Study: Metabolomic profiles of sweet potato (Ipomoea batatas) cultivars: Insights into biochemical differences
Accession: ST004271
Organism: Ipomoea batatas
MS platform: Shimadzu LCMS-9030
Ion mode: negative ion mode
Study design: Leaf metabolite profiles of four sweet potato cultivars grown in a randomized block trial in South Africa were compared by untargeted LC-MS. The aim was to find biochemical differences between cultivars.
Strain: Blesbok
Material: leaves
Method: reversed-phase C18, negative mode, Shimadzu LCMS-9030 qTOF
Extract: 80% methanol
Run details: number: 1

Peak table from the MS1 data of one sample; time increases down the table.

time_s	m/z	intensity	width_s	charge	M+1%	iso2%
368	144.923	1.0e3	12	-	-	-
369	461.232	1.1e3	6	-	-	-
370	545.297	2.8e3	2	1	25	-
370	463.248	1.9e3	4	-	-	-
371	547.269	1.8e3	2	1	33	57
371	809.445	1.1e3	2	-	-	-
371	792.363	1.1e3	15	-	-	-
372	675.528	3.3e3	1	-	-	-
372	857.342	2.9e3	17	-	-	-
372	778.290	1.6e3	17	-	-	-
372	841.326	1.5e3	19	-	-	-
372	808.488	2.1e3	1	-	-	-
372	721.262	1.4e3	2	-	-	-
372	726.371	9.7e2	1	-	-	-
372	676.623	1.7e3	1	-	-	-
372	808.448	1.7e3	2	-	-	-
372	724.003	1.6e3	6	-	-	-
372	740.363	1.2e3	7	-	-	-
373	789.511	1.6e3	4	-	-	-
373	758.347	1.6e3	16	-	-	-
373	677.041	9.7e2	4	-	-	-
373	723.035	2.9e3	6	-	-	-
373	676.500	2.4e3	2	-	-	-
373	398.139	2.2e3	14	-	-	-
373	722.905	2.1e3	5	-	-	-
373	724.454	1.3e3	5	-	-	-
373	676.609	1.2e3	1	-	-	-
373	723.698	2.7e3	6	-	-	-
373	724.296	2.6e3	5	1	24	-
373	716.346	1.8e3	3	-	-	-
373	718.299	9.6e2	2	-	-	-
373	723.612	2.4e3	14	-	-	-
373	461.152	1.5e3	5	-	-	-
373	725.535	1.2e3	2	2	45	-
373	758.284	9.9e2	16	-	-	-
373	723.742	3.7e3	6	2	72	-
373	721.835	3.6e3	7	-	-	-
373	676.256	1.9e3	2	-	-	-
373	724.947	1.4e3	6	-	-	-
373	724.071	1.3e3	7	-	-	-
373	724.867	1.3e3	6	-	-	-
373	766.395	1.1e3	7	-	-	-
373	725.103	9.1e2	3	-	-	-
374	724.906	1.3e3	6	-	-	-
374	677.536	9.5e2	5	-	-	-
374	721.675	3.7e3	5	-	-	-
374	721.770	3.2e3	3	-	-	-
374	808.456	2.7e3	2	1	60	-
374	723.833	2.3e3	6	1	49	-
374	724.131	2.0e3	2	-	-	-
374	807.454	1.9e3	9	-	-	-
374	722.463	1.8e3	5	-	-	-
374	711.620	1.1e3	4	-	-	-
374	675.609	1.1e3	3	-	-	-
374	718.087	1.1e3	1	-	-	-
374	722.780	3.4e3	6	-	-	-
374	676.244	2.1e3	1	1	47	-
374	723.971	2.0e3	4	-	-	-
374	676.134	1.9e3	2	-	-	-
374	715.910	1.0e3	2	-	-	-
374	415.054	9.8e2	2	-	-	-
374	717.807	9.2e2	1	-	-	-
374	721.644	3.7e3	6	-	-	-
374	724.203	2.0e3	16	-	-	-
374	676.284	1.5e3	3	-	-	-
374	725.499	1.3e3	4	-	-	-
374	416.150	1.0e3	14	-	-	-
375	721.800	3.4e3	7	-	-	-
375	722.875	2.9e3	6	-	-	-
375	712.505	2.3e3	1	-	-	-
375	725.456	1.3e3	7	-	-	-
375	721.083	1.0e3	3	-	-	-
375	723.321	3.5e3	7	3	79	-
375	722.842	3.0e3	6	-	-	-
375	724.039	2.3e3	2	2	52	-
375	724.327	2.1e3	7	1	56	-
375	743.347	1.9e3	15	-	-	-
375	723.907	1.6e3	6	-	-	-
375	444.144	9.0e2	6	-	-	-
375	808.471	3.1e3	1	-	-	-
375	723.792	2.9e3	5	-	-	-
375	724.267	1.8e3	4	-	-	-
375	713.493	1.7e3	2	-	-	-
375	677.132	1.7e3	2	-	-	-
375	712.456	1.2e3	2	-	-	-
375	983.562	1.0e3	3	-	-	-
375	721.899	3.5e3	6	-	-	-
375	676.537	2.6e3	5	-	-	-
375	676.480	1.7e3	2	1	52	-
375	725.034	1.4e3	4	-	-	-
375	775.345	1.4e3	17	-	-	-
375	809.422	1.1e3	2	-	-	-
376	723.135	3.4e3	6	-	-	-
376	724.521	1.7e3	5	-	-	-
376	724.164	1.6e3	8	-	-	-
376	789.488	1.2e3	4	-	-	-
376	676.221	1.1e3	2	-	-	-
376	676.518	2.9e3	4	-	-	-
376	806.324	2.7e3	15	-	-	-
376	808.510	1.2e3	2	-	-	-
376	718.166	1.0e3	2	-	-	-
376	725.292	9.4e2	1	-	-	-
376	675.905	9.3e2	3	-	-	-
376	721.867	3.6e3	4	-	-	-
376	723.871	1.9e3	7	-	-	-
376	791.303	2.2e3	16	-	-	-
376	712.482	1.9e3	2	-	-	-
376	781.324	1.7e3	16	-	-	-
376	676.493	1.6e3	2	-	-	-
376	676.144	1.0e3	2	-	-	-
376	808.428	1.0e3	2	-	-	-
376	711.580	9.2e2	2	-	-	-
376	777.288	3.7e3	17	-	-	-
376	807.477	3.5e3	1	-	-	-
376	724.108	1.5e3	5	-	-	-
377	713.467	1.8e3	5	-	-	-
377	716.729	9.4e2	1	-	-	-
377	676.474	1.4e3	1	-	-	-
377	793.432	1.2e3	6	-	-	-
377	861.285	9.6e2	17	-	-	-
377	675.643	1.1e3	2	-	-	-
378	793.455	2.0e3	3	-	-	-
378	703.228	1.9e3	5	-	-	-
378	677.099	1.2e3	2	-	-	-
378	675.267	1.4e3	3	-	-	-
378	295.228	2.1e3	4	1	33	-
378	721.856	1.3e3	2	-	-	-
378	675.253	9.4e2	2	-	-	-
378	704.231	1.3e3	4	1	51	-
378	789.174	1.6e3	4	-	-	-
378	780.329	1.5e3	17	-	-	-
378	790.176	1.5e3	4	1	68	-
378	547.269	9.6e2	3	-	-	-
379	807.494	2.2e3	4	-	-	-
379	713.499	1.6e3	3	-	-	-
379	721.744	1.3e3	2	-	-	-
379	858.345	1.3e3	17	-	-	-
379	545.298	1.2e3	3	-	-	-
379	723.538	3.6e3	4	-	-	-
379	676.236	1.2e3	1	-	-	-
379	774.286	1.2e3	15	-	-	-
380	713.120	1.0e3	3	-	-	-
380	765.393	2.7e3	15	-	-	-
380	676.510	2.0e3	2	-	-	-
380	724.544	1.8e3	1	-	-	-
380	676.552	1.1e3	2	-	-	-
380	515.263	9.8e2	8	-	-	-
380	809.243	9.1e2	4	-	-	-
380	722.935	2.2e3	6	1	49	-
380	789.499	1.6e3	2	-	-	-
380	713.283	1.1e3	6	-	-	-
380	676.138	1.0e3	3	-	-	-
380	715.294	9.3e2	2	-	-	-
380	723.742	3.8e3	4	1	31	-
380	712.511	1.5e3	7	-	-	-
380	675.756	1.4e3	3	-	-	-
380	725.279	9.1e2	1	3	97	-
381	721.835	3.3e3	3	-	-	-
381	711.519	1.8e3	6	-	-	-
381	676.223	1.8e3	3	-	-	-
381	675.191	1.1e3	3	-	-	-
381	718.175	9.6e2	2	-	-	-
381	721.675	3.4e3	4	-	-	-
381	722.748	3.3e3	4	-	-	-
381	397.036	2.3e3	3	-	-	-
381	726.376	1.3e3	3	-	-	-
381	711.462	1.3e3	4	-	-	-
381	725.072	1.1e3	5	2	98	-
381	675.964	9.8e2	3	-	-	-
381	721.716	2.6e3	3	-	-	-
381	676.099	1.1e3	2	-	-	-
381	718.323	9.2e2	2	-	-	-
381	722.813	3.4e3	6	2	102	-
381	723.572	2.7e3	15	1	42	-
381	796.304	2.1e3	17	-	-	-
381	713.470	2.0e3	3	-	-	-
381	676.283	1.4e3	4	-	-	-
381	724.650	1.3e3	2	3	102	-
381	675.663	1.0e3	3	-	-	-
381	677.039	9.1e2	4	2	99	-
382	722.906	2.3e3	4	-	-	-
382	675.547	2.1e3	3	-	-	-
382	722.463	1.6e3	5	-	-	-
382	724.803	1.0e3	2	-	-	-
382	721.867	3.2e3	5	-	-	-
382	725.534	1.2e3	4	-	-	-
382	675.220	1.0e3	3	-	-	-
382	808.487	2.1e3	2	-	-	-
382	724.772	1.2e3	7	-	-	-
382	711.618	1.0e3	2	-	-	-
382	792.306	9.6e2	16	-	-	-
382	677.083	1.5e3	2	-	-	-
382	676.482	1.4e3	1	-	-	-
382	717.950	9.2e2	2	-	-	-
382	722.967	3.7e3	14	-	-	-
382	808.466	2.9e3	2	-	-	-
382	711.517	2.6e3	5	-	-	-
382	713.483	2.2e3	1	-	-	-
382	675.248	2.1e3	3	-	-	-
382	809.447	1.6e3	1	-	-	-
383	776.290	3.6e3	16	-	-	-
383	724.242	2.6e3	4	-	-	-
383	779.284	1.6e3	17	-	-	-
383	461.152	1.3e3	6	-	-	-
383	712.453	9.8e2	3	-	-	-
383	677.004	9.1e2	3	2	98	-
383	724.074	2.1e3	4	-	-	-
383	477.286	1.7e3	6	-	-	-
383	723.537	3.1e3	4	-	-	-
383	721.229	1.7e3	1	-	-	-
383	675.920	1.0e3	3	-	-	-
383	675.233	2.1e3	1	-	-	-
383	445.260	1.8e3	7	-	-	-
383	712.471	1.7e3	2	-	-	-
384	723.479	3.0e3	14	-	-	-
384	724.524	2.3e3	5	-	-	-
384	787.351	1.8e3	15	-	-	-
384	721.261	1.4e3	4	-	-	-
384	721.860	2.7e3	2	-	-	-
384	676.535	2.1e3	3	-	-	-
384	723.767	1.3e3	3	-	-	-
384	713.463	1.3e3	1	-	-	-
384	724.700	1.2e3	5	-	-	-
384	675.290	9.3e2	1	-	-	-
384	676.516	3.2e3	2	-	-	-
384	563.254	3.1e3	14	-	-	-
384	675.493	1.9e3	4	-	-	-
384	724.235	1.6e3	3	-	-	-
384	397.044	1.6e3	3	-	-	-
385	675.527	2.8e3	2	-	-	-
385	675.267	1.2e3	2	3	64	-
385	807.453	1.6e3	6	-	-	-
385	808.451	1.9e3	6	-	-	-
385	807.491	1.7e3	3	-	-	-
385	713.494	1.5e3	3	-	-	-
385	591.259	1.7e3	8	-	-	-
386	723.745	1.8e3	1	-	-	-
386	721.676	1.7e3	1	-	-	-
386	735.240	3.6e3	7	1	39	-
386	723.283	2.3e3	2	-	-	-
386	793.454	1.4e3	1	-	-	-
386	712.483	1.3e3	2	-	-	-
386	725.204	1.3e3	5	-	-	-
386	721.655	1.2e3	2	-	-	-
386	711.461	9.3e2	3	-	-	-
386	577.257	1.5e3	14	-	-	-
386	721.871	1.1e3	2	-	-	-
387	529.294	2.5e3	6	1	20	-
387	551.255	2.0e3	3	-	-	-
387	627.214	1.4e3	5	1	49	-
387	676.521	1.3e3	2	-	-	-
387	447.276	1.2e3	5	-	-	-
387	722.010	1.5e3	3	-	-	-
387	337.143	2.4e3	2	1	36	52
387	722.041	1.8e3	1	-	-	-
387	723.292	1.3e3	1	-	-	-
388	722.560	2.5e3	1	-	-	-
388	301.166	1.8e3	3	1	27	-
388	560.022	1.8e3	1	-	-	-
388	559.712	1.5e3	1	-	-	-
388	941.520	1.1e3	4	-	-	-
388	783.231	3.0e3	7	1	61	38
388	559.562	1.6e3	5	-	-	-
388	722.472	1.2e3	1	-	-	-
388	643.243	9.5e2	8	-	-	-
389	559.746	1.7e3	4	-	-	-
389	722.153	1.2e3	3	-	-	-
389	550.446	1.3e3	3	-	-	-
389	722.254	1.1e3	2	-	-	-
389	560.694	1.9e3	6	-	-	-
389	562.007	2.1e3	6	-	-	-
389	561.405	3.6e3	5	-	-	-
389	560.613	2.7e3	6	-	-	-
389	551.406	2.3e3	3	1	58	-
389	561.551	2.0e3	7	-	-	-
389	513.445	1.5e3	2	-	-	-
389	685.289	1.2e3	5	-	-	-
389	561.781	1.1e3	6	-	-	-
390	560.871	3.7e3	2	-	-	-
390	560.723	3.1e3	13	2	50	-
390	779.466	2.0e3	7	1	57	-
390	560.394	1.8e3	5	-	-	-
390	561.428	1.8e3	4	2	107	-
390	551.435	1.6e3	5	-	-	-
390	557.808	1.1e3	1	-	-	-
390	557.252	1.0e3	3	-	-	-
390	562.265	1.0e3	2	-	-	-
390	266.151	1.5e3	9	-	-	-
390	561.813	1.5e3	6	-	-	-
390	612.229	9.1e2	4	-	-	-
390	559.760	2.1e3	3	-	-	-
390	562.500	1.7e3	11	-	-	-
390	562.542	1.5e3	2	2	65	-
390	556.852	1.2e3	2	-	-	-
390	556.958	9.9e2	1	-	-	-
390	549.770	9.3e2	1	-	-	-
390	560.225	3.6e3	5	-	-	-
390	561.069	3.5e3	6	1	56	29
390	561.875	1.4e3	6	-	-	-
390	551.503	9.2e2	2	-	-	-
390	555.716	9.2e2	2	-	-	-
391	560.642	3.3e3	5	3	111	-
391	560.810	3.2e3	12	3	67	-
391	550.413	2.5e3	3	1	51	-
391	549.812	1.2e3	1	-	-	-
391	556.880	9.5e2	4	-	-	-
391	643.260	1.2e3	3	-	-	-
391	562.429	2.0e3	13	-	-	-
391	562.110	1.9e3	4	-	-	-
391	561.947	1.7e3	12	-	-	-
391	562.142	9.3e2	5	-	-	-
391	558.952	9.3e2	2	-	-	-
391	277.152	2.5e3	4	-	-	-
391	497.253	1.8e3	13	-	-	-
391	562.913	1.5e3	5	-	-	-
391	556.828	1.3e3	2	-	-	-
391	561.726	1.1e3	6	-	-	-
392	562.037	2.0e3	6	-	-	-
392	561.897	2.3e3	12	-	-	-
392	561.582	1.6e3	7	-	-	-
392	554.288	1.5e3	10	-	-	-
392	555.288	1.1e3	3	-	-	-
392	563.530	9.8e2	4	1	52	-
392	557.671	9.6e2	3	-	-	-
392	738.228	2.3e3	6	-	-	-
392	561.200	1.3e3	5	-	-	-
392	513.430	1.3e3	2	-	-	-
392	562.984	1.3e3	6	-	-	-
392	560.670	1.9e3	5	-	-	-
392	562.851	1.1e3	8	-	-	-
392	678.211	1.0e3	2	-	-	-
392	406.261	1.9e3	5	-	-	-
392	562.544	1.8e3	2	-	-	-
393	988.580	2.5e3	7	1	61	20
393	550.428	1.3e3	4	3	51	-
393	562.582	1.1e3	5	-	-	-
393	716.355	1.9e3	5	-	-	-
393	614.289	1.2e3	7	-	-	-
393	542.251	2.9e3	6	-	-	-
393	635.249	1.4e3	6	-	-	-
393	739.226	1.3e3	6	-	-	-
393	796.315	2.1e3	5	1	50	-
393	364.250	1.5e3	5	-	-	-
394	774.181	2.9e3	5	-	-	-
394	559.664	2.4e3	2	-	-	-
394	563.455	1.2e3	9	-	-	-
394	627.212	1.4e3	4	1	46	-
394	779.304	1.3e3	5	-	-	-
394	991.583	1.1e3	5	1	51	-
394	776.182	1.1e3	4	-	-	-
394	775.354	2.4e3	6	1	49	-
394	823.436	1.2e3	8	-	-	-
394	631.308	9.0e2	6	-	-	-
394	560.423	2.6e3	13	-	-	-
394	559.867	2.5e3	2	-	-	-
394	648.263	2.1e3	8	1	46	-
394	574.188	1.6e3	5	1	58	-
394	773.375	1.1e3	6	1	64	-
394	740.374	9.8e2	6	-	-	-
394	561.624	9.1e2	2	-	-	-
395	630.304	2.2e3	8	-	-	-
395	535.313	2.2e3	3	1	35	-
395	561.430	2.0e3	3	-	-	-
395	775.181	1.7e3	6	-	-	-
395	474.384	1.6e3	3	-	-	-
395	679.383	1.2e3	5	-	-	-
395	811.333	1.1e3	4	-	-	-
395	297.244	1.9e3	4	-	-	-
395	540.236	1.6e3	6	1	40	-
395	634.247	3.3e3	7	-	-	-
395	561.222	1.7e3	7	-	-	-
395	559.971	1.3e3	2	-	-	-
395	543.255	9.4e2	6	-	-	-
395	678.213	9.0e2	2	-	-	-
395	724.529	1.3e3	2	-	-	-
395	608.227	1.2e3	7	-	-	-
395	555.289	9.5e2	2	-	-	-
396	562.462	3.4e3	10	-	-	-
396	721.513	9.2e2	1	-	-	-
396	724.510	1.2e3	3	-	-	-
396	612.229	1.1e3	4	-	-	-
396	559.745	2.1e3	6	-	-	-
396	560.396	1.8e3	5	-	-	-
396	560.587	3.2e3	4	-	-	-
396	559.724	2.7e3	5	-	-	-
396	550.445	1.6e3	2	-	-	-
397	562.951	1.5e3	5	-	-	-
397	616.238	1.1e3	7	-	-	-
397	563.596	9.4e2	6	-	-	-
397	560.139	3.4e3	5	-	-	-
397	559.760	1.8e3	3	-	-	-
397	561.202	1.8e3	5	-	-	-
397	551.539	9.6e2	3	-	-	-
397	560.754	3.2e3	5	-	-	-
397	577.307	2.6e3	3	1	26	-
397	561.845	1.9e3	5	-	-	-
397	132.923	1.2e3	14	-	-	-
397	278.221	3.0e3	6	-	-	-
397	603.339	2.6e3	12	1	40	-
397	562.545	1.7e3	4	3	53	-
